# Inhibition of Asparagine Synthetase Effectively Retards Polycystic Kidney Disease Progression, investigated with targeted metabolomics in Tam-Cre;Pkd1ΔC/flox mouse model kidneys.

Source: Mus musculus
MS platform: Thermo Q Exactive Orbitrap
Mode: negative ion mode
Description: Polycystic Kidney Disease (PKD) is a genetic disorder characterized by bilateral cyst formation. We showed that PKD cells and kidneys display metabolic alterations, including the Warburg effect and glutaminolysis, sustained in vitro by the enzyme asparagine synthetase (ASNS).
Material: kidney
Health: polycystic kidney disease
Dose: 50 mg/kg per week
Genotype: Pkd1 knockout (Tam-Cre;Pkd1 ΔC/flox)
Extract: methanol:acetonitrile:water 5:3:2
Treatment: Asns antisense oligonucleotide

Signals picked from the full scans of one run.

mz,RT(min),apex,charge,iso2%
823.540,2.38,1.2e5,-,-
551.362,2.38,9.0e4,-,-
785.496,2.38,7.9e4,-,-
161.046,2.38,7.5e4,-,-
222.125,2.38,7.4e4,-,-
593.390,2.38,5.2e4,-,-
136.863,2.38,2.1e5,-,-
888.624,2.38,1.9e5,-,-
389.283,2.38,1.1e5,-,-
624.203,2.38,9.3e4,-,-
171.066,2.38,7.8e4,-,-
271.119,2.38,7.1e4,-,-
134.035,2.38,5.7e4,-,-
270.216,2.38,5.7e4,-,-
120.032,2.38,2.2e5,-,-
99.926,2.38,2.1e5,-,-
327.254,2.38,1.7e5,-,-
552.273,2.38,1.3e5,-,-
393.296,2.38,9.0e4,-,-
229.072,2.38,8.0e4,-,-
890.591,2.38,6.5e4,-,-
390.292,2.38,6.3e4,-,-
596.348,2.38,6.0e4,-,-
311.259,2.39,1.5e5,-,-
784.492,2.39,1.3e5,-,-
589.469,2.39,7.4e4,-,-
725.493,2.39,6.8e4,-,-
487.268,2.39,5.9e4,-,-
287.114,2.39,5.9e4,-,-
543.391,2.39,5.7e5,1,-
745.503,2.39,2.1e5,-,-
211.170,2.39,9.4e4,-,-
923.494,2.39,8.3e4,-,-
99.009,2.39,7.7e4,-,-
372.294,2.39,5.8e4,-,-
96.009,2.39,5.3e4,-,-
389.288,2.40,2.1e5,-,-
297.280,2.40,2.0e5,-,-
85.725,2.40,9.9e4,-,-
143.035,2.40,8.4e4,-,-
383.317,2.40,7.7e4,-,-
907.534,2.40,6.3e4,-,-
243.124,2.40,5.8e4,-,-
265.181,2.40,2.5e5,-,-
295.228,2.40,2.2e5,-,-
72.993,2.40,7.7e4,-,-
83.025,2.41,5.1e5,-,-
787.512,2.41,2.5e5,-,-
89.024,2.41,2.0e5,-,-
315.254,2.41,1.2e5,-,-
103.040,2.41,7.9e4,-,-
713.495,2.41,7.3e4,-,-
605.407,2.41,6.6e4,-,-
467.276,2.41,5.7e4,-,-
501.398,2.41,5.2e4,-,-
586.532,2.42,8.6e4,-,-
848.582,2.42,5.8e4,-,-
136.863,2.42,2.1e5,-,-
225.186,2.42,1.6e5,-,-
352.202,2.42,1.3e5,-,-
470.286,2.42,5.7e4,-,-
500.234,2.42,4.8e5,1,-
786.508,2.42,4.3e5,-,-
775.549,2.42,2.3e5,-,-
333.220,2.42,1.4e5,-,-
557.333,2.42,1.1e5,-,-
249.186,2.42,9.9e4,-,-
564.344,2.42,9.5e4,-,-
803.564,2.42,6.1e4,-,-
717.471,2.42,5.7e4,-,-
673.563,2.43,4.0e5,1,-
743.487,2.43,1.8e5,-,-
699.417,2.43,8.5e4,-,-
425.327,2.43,8.2e4,-,-
795.537,2.43,8.0e4,-,-
677.449,2.43,8.0e4,-,-
565.342,2.43,7.8e4,-,-
128.933,2.43,6.3e4,-,-
763.491,2.43,5.7e4,-,-
217.854,2.43,5.3e4,-,-
612.386,2.43,1.0e5,-,-
305.179,2.43,7.4e4,-,-
156.912,2.43,6.2e4,-,-
361.187,2.44,2.0e5,-,-
301.166,2.44,1.2e5,-,-
473.368,2.44,5.3e4,-,-
595.371,2.44,5.3e4,-,-
145.051,2.44,1.9e5,-,-
136.863,2.44,1.8e5,-,-
369.259,2.44,8.0e4,-,-
115.076,2.44,5.8e4,-,-
315.145,2.44,5.6e4,-,-
475.382,2.44,5.3e4,-,-
627.539,2.45,1.7e5,1,-
631.498,2.45,9.0e4,-,-
807.502,2.45,8.1e4,-,-
797.534,2.45,2.5e5,1,-
737.475,2.45,1.6e5,1,-
445.336,2.45,1.0e5,-,-
742.482,2.45,8.7e4,-,-
174.049,2.45,8.1e4,-,-
277.184,2.45,7.0e4,-,-
283.082,2.45,5.6e4,-,-
866.464,2.45,5.5e4,-,-
83.025,2.46,3.9e5,-,-
225.008,2.46,1.2e5,-,-
241.072,2.46,1.1e5,-,-
483.041,2.46,1.1e5,-,-
221.082,2.46,1.1e5,-,-
527.253,2.46,8.3e4,-,-
596.348,2.46,7.4e4,-,-
836.581,2.46,7.0e4,-,-
271.119,2.46,6.5e4,-,-
85.725,2.46,5.9e4,-,-
161.046,2.46,5.9e4,-,-
744.492,2.46,5.8e4,-,-
765.507,2.46,7.4e4,-,-
389.254,2.46,5.8e4,-,-
276.030,2.46,5.4e4,-,-
325.217,2.47,2.7e5,-,-
426.188,2.47,1.6e5,-,-
95.952,2.47,8.7e4,-,-
132.868,2.47,6.3e5,-,-
269.212,2.47,4.3e5,-,-
429.214,2.47,2.9e5,-,-
760.493,2.47,2.2e5,1,-
599.508,2.47,1.3e5,-,-
804.576,2.47,7.0e4,-,-
199.098,2.47,6.3e4,-,-
787.533,2.47,5.7e4,-,-
369.301,2.47,3.1e5,-,-
389.335,2.47,1.3e5,-,-
823.549,2.47,1.3e5,-,-
341.270,2.47,1.3e5,-,-
84.724,2.47,1.2e5,-,-
611.329,2.47,7.3e4,-,-
203.056,2.47,6.8e4,-,-
588.341,2.47,6.6e4,-,-
84.835,2.47,5.8e4,-,-
99.045,2.47,5.3e4,-,-
271.228,2.48,4.0e5,1,-
299.202,2.48,3.8e5,-,-
629.497,2.48,2.5e5,-,-
531.391,2.48,1.7e5,-,-
429.286,2.48,1.6e5,-,-
555.481,2.48,5.0e5,1,-
768.497,2.48,9.0e4,-,-
806.498,2.48,7.4e4,-,-
601.524,2.48,7.0e4,-,-
169.051,2.48,6.3e4,-,-
99.926,2.49,1.9e5,-,-
408.269,2.49,9.8e4,-,-
171.066,2.49,9.2e4,-,-
404.328,2.49,7.2e4,-,-
487.419,2.49,5.8e4,-,-
510.263,2.49,5.4e4,-,-
833.519,2.49,5.9e5,1,-
867.539,2.49,2.3e5,1,-
136.863,2.49,1.9e5,-,-
375.278,2.49,1.2e5,-,-
164.021,2.49,7.9e4,-,-
174.049,2.49,7.5e4,-,-
824.553,2.49,7.0e4,-,-
199.007,2.49,6.2e4,-,-
127.001,2.49,6.0e4,-,-
173.118,2.49,5.5e4,-,-
83.025,2.50,4.6e5,-,-
327.254,2.50,2.0e5,-,-
461.291,2.50,1.5e5,-,-
257.103,2.50,1.1e5,-,-
741.527,2.50,8.3e4,-,-
313.239,2.50,8.2e4,-,-
893.555,2.50,6.6e4,-,-
569.283,2.50,5.3e4,-,-
805.580,2.50,5.3e4,-,-
281.249,2.50,5.2e4,-,-
476.278,2.50,1.8e5,-,-
330.292,2.50,8.4e4,-,-
923.493,2.50,7.6e4,-,-
528.273,2.50,7.0e4,-,-
521.397,2.50,6.8e4,-,-
389.262,2.50,6.7e4,-,-
538.377,2.50,6.4e4,-,-
85.030,2.50,6.2e4,-,-
331.140,2.50,6.0e4,-,-
143.108,2.50,5.6e4,-,-
214.189,2.51,2.1e5,-,-
874.491,2.51,6.3e4,-,-
159.942,2.51,9.9e4,-,-
521.387,2.51,6.9e4,-,-
393.287,2.51,6.2e4,-,-
261.985,2.51,5.8e4,-,-
83.025,2.51,3.9e5,-,-
631.513,2.51,2.5e5,1,-
716.523,2.51,7.1e4,-,-
136.863,2.52,1.7e5,-,-
526.294,2.52,6.1e4,-,-
251.202,2.52,6.4e5,1,-
366.222,2.52,6.3e5,-,-
581.497,2.52,2.1e5,-,-
